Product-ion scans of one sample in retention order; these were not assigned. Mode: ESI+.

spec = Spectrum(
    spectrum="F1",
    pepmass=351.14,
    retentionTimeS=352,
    mzs=[157.101,185.096,187.112,199.112,213.091,227.107,231.101,245.117,259.132,273.112,287.128,287.164,291.125,305.138,315.159,333.133,333.170,351.143],
    intensities=[29,22,23,26,22,26,26,39,28,37,35,28,23,32,27,43,33,100]
)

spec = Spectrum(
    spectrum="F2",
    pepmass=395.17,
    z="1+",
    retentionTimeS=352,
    mzs=[211.112,229.122,243.101,243.138,253.123,257.118,271.133,285.146,289.143,299.127,303.123,313.143,317.139,331.154,359.149,363.150,377.160,395.171],
    intensities=[36,40,35,35,31,37,52,32,38,41,35,38,51,53,48,44,57,100]
)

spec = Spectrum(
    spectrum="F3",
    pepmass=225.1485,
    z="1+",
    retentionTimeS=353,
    mzs=[81.070,85.029,95.085,107.086,109.101,121.101,123.117,125.096,137.060,139.112,141.091,143.026,149.096,151.075,165.091,167.107,207.138,225.149],
    intensities=[4,100,3,7,5,8,59,6,5,4,3,7,6,11,3,6,90,23]
)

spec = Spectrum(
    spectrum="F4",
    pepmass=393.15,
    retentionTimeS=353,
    mzs=[227.107,241.122,255.138,269.117,273.113,283.133,287.128,297.112,301.144,315.123,329.138,329.175,347.149,357.169,361.131,375.145,375.182,393.154],
    intensities=[21,19,16,23,15,18,20,16,17,23,24,19,27,15,24,32,20,100]
)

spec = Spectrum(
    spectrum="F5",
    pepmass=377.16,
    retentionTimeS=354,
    mzs=[211.112,215.106,225.128,229.123,239.108,253.122,267.138,271.133,285.149,299.128,313.143,317.140,331.154,341.139,345.139,359.149,359.187,377.160],
    intensities=[19,15,23,17,16,22,17,23,20,24,25,20,30,15,17,35,15,100]
)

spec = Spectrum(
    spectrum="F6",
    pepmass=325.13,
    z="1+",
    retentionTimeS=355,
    mzs=[159.117,161.096,173.096,177.091,187.112,191.107,201.091,201.127,205.085,219.101,219.138,233.117,247.096,247.133,261.148,279.123,307.153,325.126],
    intensities=[34,35,41,42,44,39,38,37,42,53,36,36,54,41,37,35,48,100]
)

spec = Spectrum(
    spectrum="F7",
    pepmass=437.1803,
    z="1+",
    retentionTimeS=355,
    mzs=[239.107,241.123,253.122,271.131,281.117,285.113,285.148,295.133,299.128,313.143,327.123,341.139,359.150,373.168,387.145,401.158,405.120,419.172],
    intensities=[50,53,59,61,48,57,49,53,58,61,58,78,100,57,55,57,62,91]
)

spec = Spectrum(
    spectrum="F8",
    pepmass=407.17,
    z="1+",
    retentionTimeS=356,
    mzs=[211.111,227.107,241.122,269.117,283.133,301.144,311.127,315.123,315.159,329.139,343.155,347.152,357.136,361.166,371.148,375.148,389.159,407.171],
    intensities=[18,19,20,22,31,20,24,17,18,30,33,19,19,24,20,23,42,100]
)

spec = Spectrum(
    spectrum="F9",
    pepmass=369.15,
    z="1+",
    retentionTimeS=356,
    mzs=[187.112,189.091,203.107,217.122,231.102,245.117,259.096,263.127,273.112,291.122,305.138,309.142,319.117,323.149,333.133,337.132,351.145,369.149],
    intensities=[45,52,65,49,79,91,61,52,70,95,62,100,49,47,51,58,73,81]
)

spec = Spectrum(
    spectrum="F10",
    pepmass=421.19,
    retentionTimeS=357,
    mzs=[107.086,227.107,241.123,269.117,283.132,297.112,297.148,315.159,325.143,343.156,357.131,357.174,385.165,389.118,389.166,403.138,403.182,421.190],
    intensities=[30,36,35,33,33,32,34,35,32,35,32,37,45,30,37,34,59,100]
)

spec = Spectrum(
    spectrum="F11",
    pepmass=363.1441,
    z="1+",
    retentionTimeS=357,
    mzs=[211.113,215.107,225.128,229.122,239.107,243.138,257.115,271.133,285.148,299.164,303.160,314.138,317.139,317.175,327.159,345.135,345.171,363.143],
    intensities=[17,17,19,19,18,17,18,25,20,24,23,25,23,18,20,21,29,100]
)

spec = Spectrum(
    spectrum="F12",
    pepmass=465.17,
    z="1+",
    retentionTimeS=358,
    mzs=[109.065,119.086,241.124,253.124,281.117,295.132,309.112,313.144,323.128,327.123,327.159,341.139,369.132,387.143,401.156,433.149,447.159,447.344],
    intensities=[49,49,52,57,48,63,47,55,53,53,49,76,56,53,50,73,76,100]
)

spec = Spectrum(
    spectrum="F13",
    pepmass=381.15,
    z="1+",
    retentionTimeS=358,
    mzs=[171.117,201.091,215.106,229.122,243.102,243.138,257.117,271.133,275.128,285.112,303.122,317.138,321.134,331.118,335.149,349.128,363.144,381.153],
    intensities=[22,23,30,33,28,22,28,23,26,27,36,30,22,22,23,24,37,100]
)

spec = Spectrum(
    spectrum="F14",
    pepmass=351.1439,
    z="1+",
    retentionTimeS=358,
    mzs=[157.101,171.117,199.112,213.091,217.122,227.107,231.102,245.117,259.133,273.112,287.128,287.164,291.123,305.138,315.158,333.133,333.170,351.143],
    intensities=[26,25,22,23,25,25,26,33,29,33,31,25,23,28,26,39,32,100]
)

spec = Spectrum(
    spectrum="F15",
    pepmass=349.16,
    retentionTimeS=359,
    mzs=[157.101,171.117,201.091,215.106,225.128,229.123,243.100,243.137,257.058,257.153,271.133,285.148,289.144,303.123,303.159,313.143,331.154,349.165],
    intensities=[19,18,17,20,17,19,18,25,18,21,24,35,20,17,36,20,45,100]
)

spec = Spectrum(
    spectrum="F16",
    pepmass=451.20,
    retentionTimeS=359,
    mzs=[225.127,239.107,255.137,281.115,295.130,299.124,309.146,313.144,327.120,327.154,341.171,355.152,373.123,373.170,401.115,419.124,433.136,447.347],
    intensities=[53,64,55,63,70,70,53,57,59,62,52,63,76,68,52,56,62,100]
)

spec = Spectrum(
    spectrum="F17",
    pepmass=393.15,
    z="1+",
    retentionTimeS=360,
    mzs=[227.107,241.122,255.102,269.117,273.112,287.128,301.144,315.123,315.159,329.138,329.175,333.135,347.149,357.172,361.134,375.144,375.184,393.154],
    intensities=[17,18,15,20,15,17,15,22,15,21,15,15,17,15,18,24,18,100]
)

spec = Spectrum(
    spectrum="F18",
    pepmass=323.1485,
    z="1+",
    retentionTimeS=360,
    mzs=[157.101,159.117,171.117,189.091,199.112,203.107,217.123,231.101,231.138,245.117,259.133,263.129,277.143,287.128,291.126,305.138,305.174,323.149],
    intensities=[30,23,32,26,28,34,39,29,32,57,41,31,35,26,25,53,31,100]
)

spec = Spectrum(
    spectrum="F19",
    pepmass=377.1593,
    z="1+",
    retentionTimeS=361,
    mzs=[171.117,183.117,211.112,215.107,229.123,253.123,257.116,271.133,285.148,299.128,313.143,317.141,331.154,341.138,345.141,359.150,359.187,377.161],
    intensities=[12,13,15,13,11,14,14,16,16,20,19,16,21,12,25,29,13,100]
)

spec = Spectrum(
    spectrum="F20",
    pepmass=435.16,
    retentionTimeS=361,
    mzs=[109.065,251.109,269.117,297.112,297.148,311.128,325.144,329.139,339.127,339.154,353.175,357.135,371.149,385.126,403.140,417.148,417.205,435.165],
    intensities=[11,9,9,10,10,9,10,10,11,9,10,14,10,9,17,12,9,100]
)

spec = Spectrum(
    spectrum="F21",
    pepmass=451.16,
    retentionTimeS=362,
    mzs=[239.108,267.101,285.112,295.132,299.127,309.148,313.144,327.129,327.154,341.140,355.155,373.126,387.186,415.180,419.137,433.147,433.198,447.347],
    intensities=[59,52,56,55,55,49,53,62,62,50,61,62,50,51,65,58,57,100]
)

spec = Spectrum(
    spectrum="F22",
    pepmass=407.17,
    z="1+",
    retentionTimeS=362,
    mzs=[227.107,241.122,255.138,269.117,283.133,287.128,297.148,301.143,311.127,315.127,315.156,329.139,343.155,361.166,371.147,375.152,389.159,407.170],
    intensities=[17,14,16,17,25,16,16,18,18,14,15,28,24,20,20,16,29,100]
)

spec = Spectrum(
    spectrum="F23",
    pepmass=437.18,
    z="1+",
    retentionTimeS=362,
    mzs=[215.107,239.107,253.123,267.139,271.133,281.117,295.133,299.128,313.143,327.122,327.156,341.139,355.155,359.151,387.149,401.157,405.163,419.173],
    intensities=[53,53,54,54,60,62,57,100,82,59,63,81,58,78,66,60,72,77]
)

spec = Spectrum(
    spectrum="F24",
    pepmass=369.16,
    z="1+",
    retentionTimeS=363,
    mzs=[173.096,185.096,189.091,203.107,213.091,217.122,227.107,231.102,245.117,259.097,263.126,273.112,291.123,305.138,309.139,319.118,337.130,351.145],
    intensities=[59,55,54,67,61,56,56,81,100,62,54,80,97,66,59,61,52,69]
)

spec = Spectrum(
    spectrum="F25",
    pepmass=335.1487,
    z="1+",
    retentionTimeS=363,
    mzs=[157.101,159.117,171.117,173.096,187.112,201.128,211.112,215.107,229.122,243.138,257.117,271.133,271.169,275.128,289.143,317.139,317.176,335.149],
    intensities=[21,19,19,23,25,21,18,25,33,28,26,37,21,25,39,40,29,100]
)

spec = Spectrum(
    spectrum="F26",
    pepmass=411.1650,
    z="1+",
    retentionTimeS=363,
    mzs=[213.092,215.107,227.107,231.102,241.123,245.118,259.097,269.117,273.112,287.128,301.107,315.122,333.133,347.149,361.128,379.139,393.151,411.163],
    intensities=[48,36,54,43,40,40,38,37,51,60,50,66,61,48,46,43,52,100]
)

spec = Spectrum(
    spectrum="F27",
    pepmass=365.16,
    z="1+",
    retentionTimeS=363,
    mzs=[171.117,199.112,227.107,241.123,245.117,255.138,259.133,269.117,283.133,287.128,301.143,305.139,315.124,319.154,329.138,333.138,347.150,365.164],
    intensities=[21,21,28,29,21,18,27,19,19,32,38,24,18,25,24,25,39,100]
)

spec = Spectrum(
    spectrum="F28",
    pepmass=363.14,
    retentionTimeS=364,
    mzs=[157.101,211.112,215.107,229.122,257.117,257.154,271.133,285.113,285.148,299.128,299.164,303.124,317.139,327.159,331.123,345.134,345.171,363.143],
    intensities=[18,20,20,18,18,17,18,18,17,19,25,18,26,18,23,23,31,100]
)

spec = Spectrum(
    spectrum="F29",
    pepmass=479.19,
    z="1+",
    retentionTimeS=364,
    mzs=[79.054,95.049,107.086,109.065,144.066,211.112,227.107,253.122,295.132,323.128,355.156,383.150,401.160,415.177,447.176,447.347,461.186,479.194],
    intensities=[23,17,39,14,38,13,13,14,16,13,13,14,23,14,19,35,25,100]
)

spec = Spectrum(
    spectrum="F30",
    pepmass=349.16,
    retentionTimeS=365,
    mzs=[173.096,197.133,201.091,215.107,225.128,229.121,243.102,243.138,257.116,257.153,271.133,285.149,289.144,303.123,303.159,313.143,317.144,331.154],
    intensities=[40,41,41,45,39,52,51,61,48,50,68,77,47,40,76,46,39,100]
)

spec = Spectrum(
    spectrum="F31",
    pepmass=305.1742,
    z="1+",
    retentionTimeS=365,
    mzs=[121.065,135.081,137.060,139.075,161.096,163.076,169.123,187.112,203.107,227.143,241.159,245.153,247.133,251.143,263.164,269.154,287.164,305.174],
    intensities=[12,12,30,25,12,11,22,12,12,12,12,10,38,15,10,18,92,100]
)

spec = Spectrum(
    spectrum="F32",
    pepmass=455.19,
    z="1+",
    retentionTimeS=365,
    mzs=[109.065,159.081,185.096,215.107,217.086,243.102,271.096,299.127,313.143,317.139,327.122,331.116,331.155,341.139,359.150,377.166,405.160,447.347],
    intensities=[54,50,54,59,50,57,50,50,52,52,48,49,64,54,63,61,61,100]
)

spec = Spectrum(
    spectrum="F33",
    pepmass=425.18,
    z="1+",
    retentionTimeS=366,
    mzs=[145.102,215.107,227.108,231.102,241.123,269.117,283.133,287.128,301.107,301.144,315.124,329.138,347.150,361.166,375.147,389.157,393.162,407.172],
    intensities=[55,54,68,57,70,72,53,85,55,71,66,100,71,52,58,52,56,69]
)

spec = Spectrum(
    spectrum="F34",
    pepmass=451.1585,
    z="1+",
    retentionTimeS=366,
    mzs=[227.107,239.107,241.123,253.123,267.138,309.148,327.122,327.159,341.139,355.155,373.124,373.168,387.187,419.127,433.148,433.199,447.348,451.152],
    intensities=[12,12,11,10,10,10,11,10,11,10,10,17,11,13,14,12,17,100]
)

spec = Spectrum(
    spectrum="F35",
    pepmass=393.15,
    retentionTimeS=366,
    mzs=[227.107,241.123,255.101,269.117,283.133,287.128,297.148,301.144,315.122,315.159,329.138,329.175,347.149,357.171,361.129,375.144,375.182,393.153],
    intensities=[18,16,16,18,15,18,14,17,23,15,17,16,15,16,15,23,18,100]
)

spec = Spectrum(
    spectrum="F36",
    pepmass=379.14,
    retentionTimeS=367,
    mzs=[199.112,213.092,227.107,241.123,255.138,259.133,273.113,283.133,287.129,297.148,301.107,301.143,315.159,319.153,333.171,343.155,361.166,379.138],
    intensities=[18,18,19,25,25,19,19,22,22,20,19,30,33,19,19,26,40,100]
)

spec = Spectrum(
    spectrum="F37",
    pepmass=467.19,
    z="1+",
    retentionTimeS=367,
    mzs=[175.075,227.108,241.122,269.117,283.132,311.127,325.143,329.139,343.155,353.139,357.134,371.150,389.163,403.181,417.160,435.176,447.348,449.183],
    intensities=[52,49,49,53,54,52,56,45,60,56,51,83,51,51,52,47,100,51]
)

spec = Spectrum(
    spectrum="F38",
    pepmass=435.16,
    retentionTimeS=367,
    mzs=[157.102,241.123,255.137,269.117,297.111,311.127,311.164,325.107,329.138,339.160,357.133,371.190,375.144,399.183,403.138,417.144,417.203,435.163],
    intensities=[11,10,9,12,9,14,9,9,10,9,14,10,9,11,14,12,11,100]
)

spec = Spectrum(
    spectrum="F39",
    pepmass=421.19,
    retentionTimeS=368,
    mzs=[241.122,253.123,255.138,269.117,283.133,297.148,311.164,315.159,325.144,329.139,339.160,343.155,357.171,385.165,389.118,389.170,403.181,421.189],
    intensities=[28,29,28,36,32,42,30,38,36,31,30,48,38,28,35,31,47,100]
)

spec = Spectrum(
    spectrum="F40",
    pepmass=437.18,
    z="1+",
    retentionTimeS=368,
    mzs=[211.112,241.123,253.124,267.138,271.133,295.133,299.128,313.143,327.123,341.139,355.155,359.151,373.166,377.162,387.146,391.177,405.162,419.172],
    intensities=[59,63,54,54,55,60,71,100,59,90,58,80,74,55,89,57,81,87]
)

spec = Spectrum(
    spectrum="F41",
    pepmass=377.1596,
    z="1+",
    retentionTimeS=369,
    mzs=[171.117,211.112,225.128,229.122,239.108,243.138,253.123,257.116,271.133,285.149,299.128,313.144,317.140,331.154,345.138,359.150,359.187,377.159],
    intensities=[15,20,19,15,16,15,18,16,24,19,25,21,17,26,17,35,17,100]
)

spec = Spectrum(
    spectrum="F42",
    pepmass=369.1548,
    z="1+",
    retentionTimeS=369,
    mzs=[173.096,189.091,203.107,213.092,217.122,231.102,245.117,249.111,259.097,259.133,263.127,273.112,291.123,305.138,319.118,337.127,351.143,369.150],
    intensities=[46,45,59,45,53,64,70,42,42,43,40,63,80,53,52,44,57,100]
)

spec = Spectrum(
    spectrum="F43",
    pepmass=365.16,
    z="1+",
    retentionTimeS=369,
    mzs=[157.102,171.117,199.112,213.127,227.107,231.138,241.122,259.132,269.117,287.128,301.143,305.139,315.123,319.154,329.138,333.135,347.150,365.160],
    intensities=[23,25,25,23,35,22,36,37,28,46,43,27,22,41,28,33,52,100]
)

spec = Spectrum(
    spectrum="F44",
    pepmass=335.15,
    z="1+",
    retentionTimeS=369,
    mzs=[157.101,159.118,173.096,187.112,211.112,215.107,229.122,243.138,257.117,271.133,275.128,277.141,289.143,303.127,303.897,317.138,317.175,335.149],
    intensities=[21,20,23,22,20,29,37,28,28,35,27,28,47,19,32,44,30,100]
)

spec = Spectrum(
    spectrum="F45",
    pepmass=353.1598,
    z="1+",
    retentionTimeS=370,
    mzs=[173.096,187.112,201.091,215.107,229.123,233.117,243.101,247.134,257.117,261.111,275.128,289.143,293.139,303.122,307.153,317.138,335.149,353.159],
    intensities=[57,53,50,74,79,44,44,50,59,57,89,86,48,56,59,52,83,100]
)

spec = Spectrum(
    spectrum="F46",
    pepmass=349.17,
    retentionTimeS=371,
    mzs=[157.101,173.096,187.112,215.107,225.128,229.122,243.101,243.138,257.115,257.153,271.133,285.148,289.144,303.123,303.159,313.143,331.154,349.166],
    intensities=[26,24,25,28,28,33,24,36,23,29,37,46,29,24,47,25,57,100]
)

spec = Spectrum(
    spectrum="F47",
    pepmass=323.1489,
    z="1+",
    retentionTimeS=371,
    mzs=[157.101,161.096,171.117,189.091,199.112,203.107,217.123,231.101,231.138,245.118,259.133,263.128,277.143,287.128,291.126,305.138,305.174,323.148],
    intensities=[31,25,34,26,32,41,42,28,40,51,43,28,48,29,33,65,28,100]
)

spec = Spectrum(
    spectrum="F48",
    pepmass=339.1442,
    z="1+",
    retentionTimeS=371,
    mzs=[171.117,173.096,175.112,187.112,201.091,215.107,219.102,233.117,247.096,261.112,275.128,279.123,293.138,303.159,307.116,321.133,321.169,339.142],
    intensities=[39,56,36,48,44,57,39,59,43,68,41,45,42,36,40,54,41,100]
)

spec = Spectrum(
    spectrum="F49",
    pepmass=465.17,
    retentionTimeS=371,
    mzs=[135.081,201.091,267.102,281.118,285.113,295.133,309.112,323.128,327.123,341.137,351.160,355.115,369.171,387.141,401.156,447.156,447.346,465.175],
    intensities=[12,11,10,11,10,11,10,11,12,11,10,11,12,14,11,15,20,100]
)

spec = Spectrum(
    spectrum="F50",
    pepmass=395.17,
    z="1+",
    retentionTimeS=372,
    mzs=[215.107,229.122,243.138,257.117,271.133,285.112,289.143,299.127,303.124,313.143,317.139,331.154,335.151,345.134,359.149,363.148,377.160,395.171],
    intensities=[29,33,31,36,46,33,30,42,30,30,50,39,29,33,36,32,49,100]
)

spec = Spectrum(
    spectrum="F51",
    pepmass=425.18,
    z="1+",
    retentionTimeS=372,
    mzs=[157.101,185.096,215.107,227.107,241.122,269.117,273.112,283.133,287.128,301.107,301.143,315.123,329.138,333.133,347.150,361.167,375.146,407.173],
    intensities=[61,59,64,74,74,87,64,71,70,65,82,70,99,58,100,71,65,76]
)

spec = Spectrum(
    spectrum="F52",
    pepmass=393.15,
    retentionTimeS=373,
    mzs=[199.112,241.122,269.117,273.113,283.133,287.128,297.112,301.145,315.122,315.159,329.106,329.169,347.149,357.171,361.132,375.139,375.188,393.153],
    intensities=[15,16,18,14,14,16,14,14,22,17,18,14,14,14,18,21,15,100]
)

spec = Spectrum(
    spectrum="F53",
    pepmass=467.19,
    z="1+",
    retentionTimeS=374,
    mzs=[161.129,173.096,211.113,255.102,283.134,297.112,311.127,325.143,329.138,343.155,357.133,371.149,389.161,403.181,417.157,435.173,447.346,449.184],
    intensities=[97,40,41,43,41,41,50,42,42,47,41,81,52,49,44,48,100,53]
)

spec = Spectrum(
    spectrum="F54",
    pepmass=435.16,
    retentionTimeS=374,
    mzs=[93.070,201.092,241.123,269.117,297.111,297.147,311.126,311.163,329.137,339.158,343.156,357.132,371.145,375.145,403.136,417.143,417.202,435.163],
    intensities=[10,10,10,11,11,12,11,11,10,11,10,13,12,10,17,11,13,100]
)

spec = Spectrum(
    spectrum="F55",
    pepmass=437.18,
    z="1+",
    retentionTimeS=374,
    mzs=[215.107,239.108,253.123,271.133,281.117,295.133,299.128,313.144,327.122,331.155,341.139,359.150,373.166,377.159,387.143,391.180,405.161,419.173],
    intensities=[54,57,57,72,60,56,85,100,60,65,87,97,78,56,58,64,60,89]
)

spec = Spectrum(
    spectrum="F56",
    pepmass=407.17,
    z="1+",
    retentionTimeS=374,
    mzs=[171.117,227.107,241.123,255.137,269.118,283.133,297.148,301.144,311.127,315.159,329.139,343.155,347.150,361.165,371.147,375.147,389.159,407.170],
    intensities=[16,16,24,16,18,21,17,20,20,17,33,25,17,21,18,22,34,100]
)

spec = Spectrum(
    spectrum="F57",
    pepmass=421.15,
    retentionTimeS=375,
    mzs=[161.129,189.092,241.122,283.132,297.149,315.123,325.144,329.139,339.160,343.155,357.171,361.125,375.185,385.164,389.119,389.167,403.181,421.148],
    intensities=[21,9,8,12,10,9,12,10,10,15,12,9,8,9,9,9,17,100]
)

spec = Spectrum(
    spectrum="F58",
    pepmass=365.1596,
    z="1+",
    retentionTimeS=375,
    mzs=[171.117,199.112,213.127,217.122,227.108,241.123,245.117,259.133,269.117,273.148,287.128,301.143,301.179,305.138,319.154,333.136,347.149,365.159],
    intensities=[24,25,24,23,26,31,24,35,26,24,47,37,25,30,42,24,44,100]
)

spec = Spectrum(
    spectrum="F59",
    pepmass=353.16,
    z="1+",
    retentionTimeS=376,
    mzs=[159.117,173.096,187.112,201.091,215.107,229.123,233.117,247.133,257.117,261.113,275.128,289.143,293.139,307.154,317.138,321.134,335.149,353.158],
    intensities=[50,58,72,61,75,70,47,52,68,46,90,77,50,54,52,46,82,100]
)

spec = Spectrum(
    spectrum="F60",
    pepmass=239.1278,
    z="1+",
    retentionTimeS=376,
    mzs=[85.029,95.086,97.065,107.086,121.065,125.096,137.096,139.075,153.091,155.107,161.096,163.075,179.107,193.123,197.117,203.107,221.117,239.127],
    intensities=[88,42,39,43,26,100,89,35,20,24,47,31,73,19,32,31,68,68]
)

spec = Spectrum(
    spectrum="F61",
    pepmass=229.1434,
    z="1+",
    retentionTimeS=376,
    mzs=[83.086,93.070,95.086,97.065,109.101,111.081,119.086,121.065,133.101,137.096,139.075,143.107,151.112,153.091,155.107,161.096,171.102,179.107],
    intensities=[28,30,15,21,11,81,48,13,32,43,75,22,16,15,44,69,100,40]
)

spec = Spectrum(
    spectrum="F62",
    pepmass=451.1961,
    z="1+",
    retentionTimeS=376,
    mzs=[131.086,157.102,211.113,241.123,281.117,295.132,299.128,313.107,327.122,327.160,355.154,373.123,373.169,415.178,419.125,419.185,447.347,451.201],
    intensities=[57,55,57,54,57,54,55,63,73,58,78,51,63,67,67,65,100,68]
)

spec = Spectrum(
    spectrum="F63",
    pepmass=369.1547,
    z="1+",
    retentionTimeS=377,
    mzs=[145.102,173.096,189.091,203.107,213.092,217.086,231.102,245.117,259.096,263.128,273.112,277.107,291.122,305.138,319.118,337.125,351.142,369.151],
    intensities=[44,47,54,55,50,53,100,77,53,52,81,48,99,52,60,59,57,80]
)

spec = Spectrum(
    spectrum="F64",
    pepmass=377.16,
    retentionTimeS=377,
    mzs=[157.101,171.117,183.117,211.112,229.122,253.123,271.133,285.148,299.128,299.164,313.143,313.180,317.140,331.154,345.138,359.150,359.187,377.159],
    intensities=[14,13,13,14,13,18,23,14,19,13,22,13,15,24,14,32,14,100]
)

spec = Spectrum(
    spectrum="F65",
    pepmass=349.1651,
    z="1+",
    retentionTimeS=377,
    mzs=[157.102,171.117,173.097,197.132,211.112,215.107,225.128,229.121,243.102,243.138,257.115,257.153,271.133,285.149,289.144,303.159,331.154,349.165],
    intensities=[26,26,22,22,22,25,23,25,22,43,21,29,36,36,27,49,54,100]
)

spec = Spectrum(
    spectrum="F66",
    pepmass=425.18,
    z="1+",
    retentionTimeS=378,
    mzs=[81.034,141.055,177.005,213.092,215.107,227.107,241.123,269.117,273.112,283.132,287.128,301.143,315.122,329.138,347.149,375.144,389.157,407.174],
    intensities=[100,81,93,44,40,51,49,43,40,42,59,60,49,59,58,51,38,42]
)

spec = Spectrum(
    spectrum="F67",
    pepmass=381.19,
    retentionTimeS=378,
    mzs=[171.117,201.091,215.107,229.122,243.101,257.117,261.112,275.128,285.112,303.123,317.139,321.134,331.118,335.149,345.171,349.127,363.144,363.182],
    intensities=[61,62,72,89,86,83,59,79,78,100,72,60,63,68,64,78,92,64]
)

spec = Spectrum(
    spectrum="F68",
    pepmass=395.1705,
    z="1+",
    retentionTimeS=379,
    mzs=[215.107,229.122,243.102,243.138,253.123,257.117,271.133,289.143,299.128,303.125,317.138,331.154,335.149,345.134,359.149,363.149,377.160,395.170],
    intensities=[30,38,29,28,28,35,41,31,46,26,53,40,27,37,34,37,48,100]
)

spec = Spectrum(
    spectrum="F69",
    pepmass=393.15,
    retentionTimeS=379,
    mzs=[227.107,241.122,255.138,269.117,283.133,287.128,297.148,301.143,315.122,315.159,329.175,333.134,347.149,357.170,361.128,375.143,375.182,393.153],
    intensities=[14,15,14,18,14,18,15,15,19,14,14,14,13,14,17,20,16,100]
)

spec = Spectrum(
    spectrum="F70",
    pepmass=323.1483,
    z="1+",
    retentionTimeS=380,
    mzs=[157.102,159.117,175.112,189.091,203.106,217.123,231.137,245.117,259.133,259.169,263.128,277.143,287.128,287.164,291.128,305.138,305.174,323.148],
    intensities=[25,22,23,25,31,41,28,41,38,22,28,38,22,23,31,40,25,100]
)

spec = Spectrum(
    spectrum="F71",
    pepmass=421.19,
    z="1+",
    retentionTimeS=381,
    mzs=[211.112,255.138,269.117,283.133,297.148,311.164,315.122,315.159,325.144,343.118,343.155,357.171,371.154,385.164,389.117,389.166,403.178,421.190],
    intensities=[31,33,38,47,45,29,32,33,41,29,44,34,29,38,39,35,74,100]
)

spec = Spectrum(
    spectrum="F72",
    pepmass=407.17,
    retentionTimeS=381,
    mzs=[227.107,241.123,255.100,255.138,269.117,283.133,297.148,301.143,311.127,315.126,315.157,329.138,343.155,347.150,361.167,375.145,389.157,407.170],
    intensities=[17,21,17,17,18,26,14,20,19,14,14,24,21,16,17,19,24,100]
)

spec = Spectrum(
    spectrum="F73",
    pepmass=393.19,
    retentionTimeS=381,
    mzs=[185.071,227.107,241.123,245.092,255.102,269.117,269.152,287.128,297.148,315.122,315.159,329.138,329.175,347.149,361.129,375.143,375.182,393.193],
    intensities=[72,64,53,82,56,60,52,60,53,80,61,53,59,66,79,77,69,100]
)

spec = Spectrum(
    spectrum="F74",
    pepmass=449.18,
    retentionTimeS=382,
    mzs=[93.070,119.086,123.081,185.097,237.128,283.133,311.128,325.145,339.123,343.155,353.137,371.147,385.165,389.161,399.144,417.158,431.167,447.346],
    intensities=[45,45,46,53,46,46,65,48,61,52,49,77,55,46,45,80,100,100]
)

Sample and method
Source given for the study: environmental samples
Acquired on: Q Exactive
Sample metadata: material: seawater dissolved organic matter; method: C18 reverse phase, positive ESI, Q Exactive; extract: PPL solid-phase extraction, methanol elution; latitude and longitude as deposited: 34.85 N, 121.42 W
Study: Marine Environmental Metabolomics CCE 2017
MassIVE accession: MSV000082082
